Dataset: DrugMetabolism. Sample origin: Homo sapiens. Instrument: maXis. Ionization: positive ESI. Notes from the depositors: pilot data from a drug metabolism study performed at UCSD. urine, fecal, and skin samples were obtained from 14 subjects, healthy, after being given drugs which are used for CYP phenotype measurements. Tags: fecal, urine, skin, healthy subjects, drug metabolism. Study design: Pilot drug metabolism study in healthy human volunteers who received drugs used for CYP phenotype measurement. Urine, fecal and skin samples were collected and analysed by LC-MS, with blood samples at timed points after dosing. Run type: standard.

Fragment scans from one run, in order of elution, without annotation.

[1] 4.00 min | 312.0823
MZ|Relative intensity %
80.951|7.7
116.975|6.8
150.935|6.6
192.902|7.2
197.088|3.9
198.866|4.8
224.953|5.8
226.751|5.2
250.805|4.6
252.935|7.0
253.112|6.6
270.880|8.5
287.904|6.0
312.080|100.0

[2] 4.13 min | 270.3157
MZ|Relative intensity %
164.010|3.9
186.217|4.6
207.177|10.0
215.140|7.6
240.012|6.7
246.931|6.1
270.318|100.0

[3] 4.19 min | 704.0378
MZ|Relative intensity %
128.953|8.1
143.055|11.5
208.066|7.0
244.184|4.5
528.331|4.3
536.595|14.5
564.790|6.6
585.184|5.1
597.024|7.2
606.323|5.3
622.023|5.5
643.913|7.9
644.009|100.0
644.971|4.5
645.015|9.8
646.031|4.0
662.017|3.8
689.946|5.3
690.949|4.0
702.019|4.3

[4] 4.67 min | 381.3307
MZ|Relative intensity %
80.951|9.4
241.118|5.0
275.157|10.9
320.052|8.2
329.212|6.9
343.264|7.7
381.330|100.0

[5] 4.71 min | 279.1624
MZ|Relative intensity %
90.976|6.1
140.905|8.2
148.992|7.4
149.024|100.0
150.025|15.3
198.009|10.8
261.255|9.0

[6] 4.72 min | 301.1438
MZ|Relative intensity %
149.135|7.0
156.937|7.4
167.069|6.8
202.871|6.1
254.837|3.0
282.274|5.1
283.165|3.5
284.297|4.0
299.178|3.0
301.144|100.0

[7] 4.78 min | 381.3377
MZ|Relative intensity %
80.947|12.0
82.943|6.7
213.987|6.2
306.184|4.0
324.179|8.0
357.256|9.7
363.307|10.7
364.322|10.5
365.301|12.5
368.769|5.5
381.332|100.0

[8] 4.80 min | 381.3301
MZ|Relative intensity %
83.018|10.9
195.126|6.2
323.263|8.9
363.320|3.5
381.332|100.0

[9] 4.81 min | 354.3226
MZ|Relative intensity %
77.004|13.9
82.944|6.4
97.099|8.5
99.061|7.8
117.077|5.6
132.989|6.0
137.131|6.8
201.965|8.1
208.860|6.4
220.932|5.8
243.219|5.6
275.244|9.7
295.146|7.4
295.290|10.9
303.190|7.4
313.260|6.4
313.294|28.4
314.288|10.1
328.939|7.6
331.305|100.0
336.310|6.4
354.321|39.0

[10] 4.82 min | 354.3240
MZ|Relative intensity %
80.946|18.4
94.961|12.2
99.065|9.5
114.079|10.4
117.073|8.3
119.078|10.7
125.078|10.4
147.081|13.1
155.122|10.1
163.114|7.7
253.234|9.8
295.230|8.6
295.280|15.4
313.292|50.7
314.298|8.9
327.190|8.3
330.308|8.6
331.303|100.0
332.306|18.7
337.217|9.8
338.344|11.0
354.319|42.4

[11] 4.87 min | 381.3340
MZ|Relative intensity %
226.952|9.2
248.812|4.6
308.183|8.3
343.212|6.0
347.289|7.6
361.302|7.1
363.334|10.3
381.329|100.0

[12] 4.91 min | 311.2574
MZ|Relative intensity %
113.080|22.2
123.042|6.7
146.960|10.4
187.888|12.1
249.912|6.7
291.244|4.8
297.186|10.1
309.156|9.0
311.259|100.0

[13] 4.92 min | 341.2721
MZ|Relative intensity %
93.072|100.0
98.105|97.0
210.049|97.0
279.908|90.9
283.261|97.0
284.926|90.9
331.780|81.8
339.109|57.6

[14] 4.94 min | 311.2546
MZ|Relative intensity %
80.946|4.3
155.048|8.4
175.117|6.2
183.039|6.7
192.843|4.7
223.093|7.1
226.124|9.4
267.846|5.4
279.227|7.7
309.135|6.0
311.256|100.0

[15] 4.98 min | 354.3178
MZ|Relative intensity %
85.102|19.6
97.045|9.4
97.091|10.9
99.062|19.9
101.045|12.1
102.041|8.8
117.073|23.0
121.072|13.0
130.077|11.2
149.128|10.9
155.131|10.6
245.234|8.2
251.271|10.6
263.224|11.2
296.276|19.9
311.272|9.7
313.295|59.8
314.293|15.7
331.309|100.0
332.306|27.8
349.328|23.6
354.318|83.1

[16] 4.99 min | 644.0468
MZ|Relative intensity %
248.167|42.1
281.011|57.9
283.257|42.1
312.846|45.6
337.195|100.0
358.775|47.4
363.144|50.9
364.723|71.9
391.316|38.6
422.793|40.3
441.702|42.1
448.875|63.1
466.774|59.6
470.763|50.9
485.683|36.8
491.997|54.4
492.306|71.9
547.036|68.4
563.737|35.1
570.026|57.9
584.741|38.6
632.507|47.4

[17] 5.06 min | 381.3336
MZ|Relative intensity %
83.018|4.7
99.116|4.9
137.005|3.5
147.115|3.0
171.965|3.8
194.937|7.2
258.931|2.7
271.148|3.0
320.142|4.1
325.057|3.3
359.676|3.5
363.316|5.5
381.329|100.0

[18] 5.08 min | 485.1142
MZ|Relative intensity %
180.897|3.9
328.791|3.6
333.803|3.4
339.132|2.9
349.832|4.4
421.002|4.0
426.183|2.9
427.674|2.5
442.228|4.0
461.126|2.9
474.317|2.5
480.442|2.8
485.115|100.0

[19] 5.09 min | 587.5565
MZ|Relative intensity %
109.970|5.8
199.002|6.1
216.924|6.7
273.982|6.7
307.882|9.7
310.855|8.8
315.906|7.6
332.944|9.4
382.362|10.3
384.862|7.3
411.094|6.4
431.991|12.1
449.799|8.2
498.321|8.5
517.105|5.2
544.704|5.8
550.144|7.9
563.638|9.7
569.521|5.5
587.554|100.0

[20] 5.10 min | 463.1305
MZ|Relative intensity %
133.079|11.4
207.036|14.9
209.028|10.5
223.066|38.1
223.094|10.8
224.079|12.1
225.058|24.8
248.892|13.0
266.990|10.8
268.002|11.1
281.051|49.5
283.040|19.0
286.017|21.9
297.090|30.2
299.064|100.0
300.060|25.7
302.066|14.9
353.291|14.0
355.066|22.9
360.983|10.8
371.109|11.7
429.096|17.5

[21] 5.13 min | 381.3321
MZ|Relative intensity %
115.960|4.0
151.107|5.0
152.974|4.1
196.866|4.4
204.992|6.1
252.138|6.0
331.295|4.9
339.143|4.4
343.223|5.4
353.994|7.6
363.318|13.0
365.210|3.5
379.355|3.8
381.332|100.0

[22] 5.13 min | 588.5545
MZ|Relative intensity %
163.000|27.5
196.866|41.3
200.858|22.9
242.940|29.4
257.818|17.4
269.152|23.8
278.261|28.4
425.154|24.8
459.295|22.9
501.661|19.3
513.749|31.2
528.772|28.4
553.777|18.3
558.020|37.6
585.863|40.4
588.556|100.0

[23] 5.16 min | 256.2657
MZ|Relative intensity %
80.948|13.0
102.081|5.6
137.818|8.2
140.901|5.4
191.996|4.3
233.881|2.8
234.144|7.2
237.739|6.6
238.238|5.3
256.266|100.0

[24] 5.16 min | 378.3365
MZ|Relative intensity %
173.167|37.3
193.198|29.1
196.973|32.7
258.824|22.7
303.192|25.5
363.319|21.8
378.336|100.0

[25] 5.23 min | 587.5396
MZ|Relative intensity %
80.947|4.6
173.096|3.5
178.115|5.7
198.763|3.3
198.860|3.6
256.831|3.2
307.317|3.5
381.957|3.3
399.760|4.6
410.767|4.9
419.993|4.4
430.901|4.0
446.118|5.5
446.237|3.0
454.831|4.1
527.149|3.2
532.320|3.3
548.600|3.3
585.056|3.6
587.548|100.0

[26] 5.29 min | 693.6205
MZ|Relative intensity %
80.948|5.8
278.890|6.5
362.112|5.8
376.303|4.9
385.465|4.5
386.841|8.5
391.752|5.4
405.718|4.5
447.717|6.3
450.839|5.2
487.737|5.6
538.902|6.7
542.709|6.5
579.137|6.5
613.616|6.1
655.004|5.4
673.020|6.7
675.604|7.6
677.596|7.2
691.461|7.4
692.068|5.6
693.611|100.0

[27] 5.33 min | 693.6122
MZ|Relative intensity %
127.072|7.4
256.826|8.8
357.211|6.4
439.338|5.7
440.310|5.3
462.983|7.0
468.757|8.2
482.775|5.1
525.903|5.1
576.924|6.6
618.804|5.1
623.215|5.3
652.892|5.1
672.977|5.5
674.510|6.6
675.631|7.6
676.565|10.5
676.849|6.0
677.594|10.5
678.619|12.3
691.463|6.8
693.616|100.0

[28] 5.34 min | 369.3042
MZ|Relative intensity %
186.898|7.0
198.916|8.5
231.154|8.5
258.861|5.2
291.207|7.6
312.177|14.6
324.324|15.5
339.161|5.8
369.301|100.0

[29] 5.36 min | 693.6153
MZ|Relative intensity %
266.862|3.1
303.122|5.2
373.811|3.3
383.818|7.2
420.876|6.5
439.316|7.6
466.743|6.1
475.203|3.7
537.261|5.0
554.258|5.7
560.945|6.3
575.988|3.1
576.054|4.4
579.297|4.8
593.183|5.4
599.036|6.5
642.050|5.7
670.368|6.3
676.624|9.1
677.607|6.1
678.580|3.5
693.612|100.0

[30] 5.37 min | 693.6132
MZ|Relative intensity %
149.131|4.5
179.077|4.8
193.199|4.4
312.734|4.5
395.305|4.0
433.923|5.0
439.328|7.9
440.320|4.0
455.216|5.9
462.695|5.0
469.200|4.2
528.857|5.9
545.168|4.7
610.058|5.1
621.537|4.8
648.096|5.3
671.024|5.1
675.601|19.9
676.608|4.7
678.606|8.4
691.459|7.9
693.617|100.0

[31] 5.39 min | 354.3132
MZ|Relative intensity %
75.026|8.1
83.087|8.6
87.027|7.9
95.017|12.2
99.065|7.7
101.046|11.1
111.114|11.1
121.104|10.1
125.136|10.3
127.089|9.6
129.072|14.6
145.103|10.3
151.075|8.3
252.281|9.4
285.243|8.3
295.281|26.6
313.294|62.5
314.294|18.6
331.302|100.0
332.304|15.2
333.320|7.7
349.311|18.8

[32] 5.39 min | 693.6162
MZ|Relative intensity %
80.948|5.8
96.919|6.2
180.898|5.8
222.868|5.6
242.847|6.6
276.809|5.2
289.213|5.4
367.070|5.6
374.918|5.4
426.778|7.0
430.692|5.0
463.748|6.0
465.712|5.8
530.141|5.8
567.367|6.2
675.560|6.2
675.598|12.8
676.593|6.6
677.590|11.5
678.610|5.0
691.436|5.0
693.612|100.0

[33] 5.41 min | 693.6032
MZ|Relative intensity %
80.947|74.4
229.960|24.5
300.808|28.7
308.113|53.2
393.266|35.1
440.311|71.3
451.994|25.5
484.751|29.8
504.147|26.6
525.409|78.7
525.919|29.8
559.146|37.2
575.350|30.9
600.685|25.5
607.016|28.7
675.556|30.9
675.602|23.4
677.599|100.0
690.038|36.2
691.040|34.0
691.494|26.6
691.621|28.7

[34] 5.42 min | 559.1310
MZ|Relative intensity %
91.059|3.3
187.902|2.5
223.065|6.3
225.046|4.0
225.070|4.2
226.051|5.4
254.829|3.7
283.044|3.5
285.016|5.1
304.903|4.2
306.952|3.7
326.791|3.5
333.211|3.5
346.891|4.0
369.114|5.1
385.065|3.4
438.888|3.5
455.130|2.4
522.665|3.7
524.184|3.3
537.202|2.5
559.131|100.0

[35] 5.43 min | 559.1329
MZ|Relative intensity %
138.905|1.6
151.152|2.5
184.889|1.2
223.069|3.0
224.061|1.4
241.749|1.6
281.052|1.4
282.047|1.1
299.085|1.2
340.043|1.7
355.066|2.8
357.069|5.0
358.068|1.6
371.103|2.3
372.096|2.6
373.115|1.3
442.324|1.4
520.284|1.6
524.136|1.2
556.347|1.2
557.379|2.1
559.132|100.0

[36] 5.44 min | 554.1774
MZ|Relative intensity %
223.066|35.5
225.041|12.8
225.060|11.5
226.039|10.0
281.051|28.1
282.049|14.6
285.009|15.9
286.011|18.4
297.079|23.0
299.065|87.0
307.861|9.5
355.073|66.0
356.071|28.4
359.080|9.7
371.104|100.0
372.104|38.6
373.100|22.0
398.123|13.0
445.114|9.7
447.120|12.3
550.611|10.5
551.631|41.4

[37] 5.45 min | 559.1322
MZ|Relative intensity %
138.061|1.9
200.858|2.2
200.951|2.1
270.786|1.6
271.145|1.6
301.217|6.2
320.211|1.7
344.013|1.6
356.065|2.0
357.067|4.1
371.101|4.0
373.058|1.7
373.101|3.7
374.079|2.5
414.949|1.7
430.276|1.9
435.823|2.2
476.541|1.6
497.387|1.7
519.254|2.7
521.134|1.9
559.135|100.0

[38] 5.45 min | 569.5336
MZ|Relative intensity %
162.904|4.8
193.081|7.2
226.750|4.8
258.973|5.4
282.283|11.4
293.911|4.6
299.315|13.0
300.315|14.7
310.307|7.6
311.316|10.0
328.344|13.3
331.290|5.8
353.266|7.4
359.225|8.0
380.927|6.2
415.135|6.8
538.252|7.4
551.520|11.2
566.572|14.3
567.132|5.8
567.571|8.0
569.533|100.0

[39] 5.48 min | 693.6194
MZ|Relative intensity %
140.070|4.3
179.970|3.6
235.133|3.8
287.820|3.4
301.798|3.9
325.172|3.4
355.279|3.9
438.200|3.4
441.306|5.3
463.101|3.9
519.261|10.6
548.556|5.2
561.132|5.4
588.091|4.3
674.746|4.4
675.468|4.9
675.590|13.7
676.593|7.0
678.610|4.3
690.542|4.6
691.363|6.3
693.615|100.0

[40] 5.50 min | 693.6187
MZ|Relative intensity %
214.038|5.7
242.841|5.5
258.821|6.0
262.057|4.6
324.807|3.9
339.821|3.7
369.709|3.6
372.831|6.4
379.878|3.6
408.309|3.7
439.321|9.8
473.085|3.6
524.773|4.5
529.784|4.0
617.471|4.9
640.337|3.7
649.574|4.2
675.592|10.9
676.603|3.6
679.640|6.1
691.469|4.8
693.616|100.0

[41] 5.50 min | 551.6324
MZ|Relative intensity %
133.085|22.3
140.065|15.8
174.952|20.1
197.228|19.6
223.060|14.7
233.885|17.9
242.848|16.9
251.063|15.2
258.969|17.4
283.903|18.5
298.356|19.6
299.066|21.2
302.809|14.1
307.094|15.8
350.944|17.9
357.208|17.9
381.297|13.6
411.312|21.2
466.249|15.2
548.315|19.0
549.272|21.7
551.634|100.0

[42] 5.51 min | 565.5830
MZ|Relative intensity %
203.888|11.4
237.079|12.8
271.845|16.9
281.296|18.7
282.280|74.0
284.308|13.9
284.963|10.3
294.935|11.4
297.241|11.7
299.309|50.2
310.314|100.0
311.184|13.6
312.320|10.3
313.293|12.1
327.336|74.0
328.923|13.2
364.969|10.3
396.347|10.6
505.432|11.7
541.180|12.1
550.369|11.4
563.385|17.9

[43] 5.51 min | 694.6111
MZ|Relative intensity %
184.892|8.9
187.026|9.1
190.999|8.9
216.866|9.4
313.906|6.2
328.114|8.4
352.896|6.7
358.820|8.9
358.937|7.2
403.314|6.9
519.275|7.7
529.035|10.1
551.516|6.9
632.044|6.2
648.591|7.4
675.599|36.8
675.837|11.1
676.822|9.1
677.588|8.6
678.597|22.2
692.201|6.9
694.613|100.0

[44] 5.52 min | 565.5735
MZ|Relative intensity %
128.956|7.9
173.798|6.6
254.860|7.9
267.013|10.2
281.296|13.0
282.278|26.5
283.288|15.0
299.303|34.4
309.334|11.5
310.312|62.7
311.317|16.3
312.326|9.1
327.338|30.7
328.348|7.9
362.938|9.7
481.308|7.7
526.943|9.5
547.935|9.3
548.750|9.5
563.312|13.0
563.359|9.5
565.568|100.0

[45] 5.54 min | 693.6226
MZ|Relative intensity %
283.266|51.5
295.116|36.3
331.304|80.3
332.826|33.3
338.780|31.8
358.936|48.5
440.314|36.3
448.247|56.0
541.832|43.9
551.491|47.0
623.848|39.4
645.126|51.5
675.590|100.0
675.628|100.0
676.327|40.9
676.603|43.9
677.570|54.6
677.607|53.0
691.387|33.3
691.525|40.9
691.621|34.9
691.681|53.0

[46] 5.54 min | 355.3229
MZ|Relative intensity %
83.089|18.3
89.042|8.8
99.062|20.4
100.065|7.6
113.077|12.4
117.073|17.3
118.966|8.0
131.089|14.5
145.107|9.1
149.112|7.6
159.111|8.2
181.200|8.4
209.267|7.6
221.097|10.1
295.287|28.4
313.304|14.9
314.293|7.8
331.303|100.0
332.307|18.7
333.328|8.2
349.322|12.6
353.275|9.9

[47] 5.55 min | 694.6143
MZ|Relative intensity %
115.082|12.8
198.875|7.5
296.826|6.6
306.787|7.5
308.107|9.7
314.794|6.6
323.160|7.8
325.284|6.6
353.056|10.9
383.080|7.8
438.195|8.4
439.321|10.0
456.748|10.9
469.706|7.5
472.012|7.2
497.388|9.7
519.251|9.4
527.277|9.7
572.913|7.8
675.603|44.7
678.579|8.8
694.615|100.0

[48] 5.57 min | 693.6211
MZ|Relative intensity %
90.971|3.6
186.891|3.2
342.304|3.0
365.227|6.0
373.236|2.9
381.296|5.9
402.724|4.1
440.329|3.5
457.156|4.1
626.093|3.3
645.474|3.0
653.429|4.6
654.357|3.0
659.320|3.0
675.599|9.3
676.596|5.9
677.596|10.2
691.084|4.6
691.406|3.9
691.578|3.6
691.750|4.1
693.615|100.0

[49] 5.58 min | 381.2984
MZ|Relative intensity %
98.918|4.3
115.949|3.4
125.134|4.1
139.033|4.3
163.147|3.7
207.131|2.9
265.165|2.1
266.857|3.6
321.320|2.8
338.335|3.4
340.353|2.6
355.022|3.9
379.126|3.0
381.301|100.0

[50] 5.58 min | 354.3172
MZ|Relative intensity %
77.003|25.5
97.104|15.2
99.062|7.7
101.040|16.0
112.962|9.5
113.081|17.6
114.142|8.5
131.087|7.5
141.113|11.5
147.086|7.7
148.089|8.1
279.236|9.1
295.287|16.6
296.301|10.5
313.293|42.2
315.298|9.1
331.273|12.9
331.307|100.0
332.307|31.9
349.329|8.7
350.309|9.1
354.319|31.1

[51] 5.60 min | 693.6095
MZ|Relative intensity %
165.123|4.9
184.892|5.1
195.097|5.2
269.851|6.3
300.805|4.6
344.768|5.1
368.807|3.9
380.185|3.9
381.300|6.1
439.320|11.5
518.852|4.0
553.107|5.2
601.411|4.5
610.616|4.2
646.398|4.6
675.598|13.5
676.598|5.5
676.643|4.3
677.584|9.1
691.428|5.1
691.485|5.2
693.614|100.0

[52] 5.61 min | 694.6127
MZ|Relative intensity %
136.048|4.8
138.884|8.5
158.989|4.1
187.031|4.4
256.919|4.1
259.020|4.1
293.136|5.6
343.174|4.6
354.882|4.8
439.324|5.1
440.313|7.3
441.309|4.8
450.733|4.9
572.202|5.6
590.729|4.6
627.503|5.6
675.604|15.7
676.622|12.1
677.590|9.0
679.358|4.8
685.384|4.6
694.620|100.0

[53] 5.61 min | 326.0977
MZ|Relative intensity %
80.950|47.4
258.820|35.6
261.891|33.9
295.149|57.6
296.044|64.4
299.068|69.5
311.076|100.0
313.085|37.3
314.113|52.5
324.330|39.0

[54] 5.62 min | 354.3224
MZ|Relative intensity %
75.025|18.7
79.020|9.3
81.069|7.6
83.085|7.8
99.061|17.6
107.043|6.1
111.062|6.7
113.080|27.8
117.076|7.4
125.076|6.7
132.098|6.5
227.212|5.9
231.215|10.2
281.111|6.7
312.872|8.3
313.175|6.9
313.291|30.9
314.290|20.0
327.071|5.9
331.304|100.0
332.305|26.1
354.319|55.9

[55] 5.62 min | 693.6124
MZ|Relative intensity %
198.186|3.7
287.119|3.7
293.152|3.9
300.807|2.7
312.928|2.9
334.826|3.5
358.788|3.5
366.239|2.9
371.121|3.5
381.301|4.2
401.973|2.5
439.320|9.3
498.265|2.5
516.662|3.3
524.897|2.9
525.398|3.0
622.052|3.6
675.595|18.1
676.596|8.4
677.572|7.2
691.675|2.7
693.613|100.0

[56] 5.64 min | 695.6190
MZ|Relative intensity %
177.085|6.1
187.995|4.2
206.026|5.3
207.141|4.2
251.085|4.8
255.945|4.5
284.820|4.7
284.972|4.7
303.834|6.5
365.316|4.2
365.775|5.1
368.788|4.8
444.183|5.4
583.147|5.3
584.204|5.0
648.068|4.7
662.016|4.3
675.595|19.4
676.597|11.0
677.603|10.1
693.613|100.0
695.625|26.4

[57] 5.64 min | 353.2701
MZ|Relative intensity %
77.005|15.8
99.063|15.8
101.041|7.0
107.964|8.8
127.081|11.4
135.087|7.0
141.169|6.8
147.079|8.3
175.151|7.7
186.103|6.8
187.012|11.6
190.132|8.5
252.240|7.2
293.164|7.4
295.150|7.4
295.283|37.0
312.298|11.4
313.293|40.5
331.307|100.0
332.308|13.6
349.313|9.6
353.273|8.8

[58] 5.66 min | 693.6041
MZ|Relative intensity %
179.106|36.7
226.940|31.1
300.151|42.2
300.819|46.6
310.132|28.9
347.795|33.3
351.132|34.4
419.910|28.9
437.160|33.3
439.316|47.8
439.864|35.6
467.932|50.0
483.763|32.2
515.694|33.3
551.242|31.1
567.306|33.3
666.921|40.0
676.610|100.0
677.596|42.2
690.484|52.2
690.534|38.9
691.469|63.3

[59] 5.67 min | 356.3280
MZ|Relative intensity %
77.005|17.3
95.015|10.7
97.100|14.4
113.080|27.7
121.015|13.3
131.086|21.6
133.087|10.9
139.096|11.5
147.083|19.9
149.102|11.8
150.107|12.1
159.119|10.9
167.095|11.2
172.125|14.4
232.218|11.2
295.289|18.2
313.295|21.6
314.305|18.2
315.299|12.7
331.305|100.0
332.306|34.0
354.322|32.0

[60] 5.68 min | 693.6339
MZ|Relative intensity %
83.022|18.6
140.072|31.1
214.059|19.2
225.885|18.6
232.907|15.2
242.846|17.0
264.855|26.0
334.840|13.6
353.271|35.6
378.265|21.5
406.690|13.6
510.959|16.4
529.039|19.2
596.582|14.7
634.173|17.0
663.063|13.6
675.600|100.0
676.611|44.6
677.574|25.4
678.622|17.0
679.591|14.7
684.930|21.5

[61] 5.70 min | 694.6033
MZ|Relative intensity %
240.965|19.7
312.325|18.0
331.299|20.2
413.238|19.1
421.144|18.0
439.224|20.2
439.337|16.4
442.317|17.5
470.806|19.7
500.931|15.9
525.928|33.9
612.087|18.6
625.288|19.7
633.160|14.8
645.159|23.5
669.969|30.6
675.606|100.0
676.602|39.4
677.605|32.3
679.305|14.2
692.346|21.9
692.453|17.5

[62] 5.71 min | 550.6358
MZ|Relative intensity %
140.062|5.7
162.998|4.7
166.062|6.0
167.922|5.2
216.921|4.7
254.824|4.7
281.138|3.9
345.095|4.7
346.798|3.9
353.269|5.3
377.278|5.5
405.216|3.9
411.155|4.4
424.323|4.5
431.944|3.9
472.366|6.6
488.674|4.5
511.058|4.4
512.683|5.0
517.428|4.2
548.299|4.0
550.629|100.0

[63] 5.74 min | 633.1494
MZ|Relative intensity %
223.063|1.7
224.068|1.3
226.956|1.5
253.143|1.4
281.047|1.9
284.806|1.2
316.206|1.7
355.067|1.6
356.074|2.0
357.068|4.4
358.812|1.3
359.071|1.2
371.107|1.7
372.097|2.0
373.108|3.2
374.066|1.5
432.084|1.2
447.117|1.6
527.256|1.6
625.682|1.3
631.368|1.7
633.150|100.0
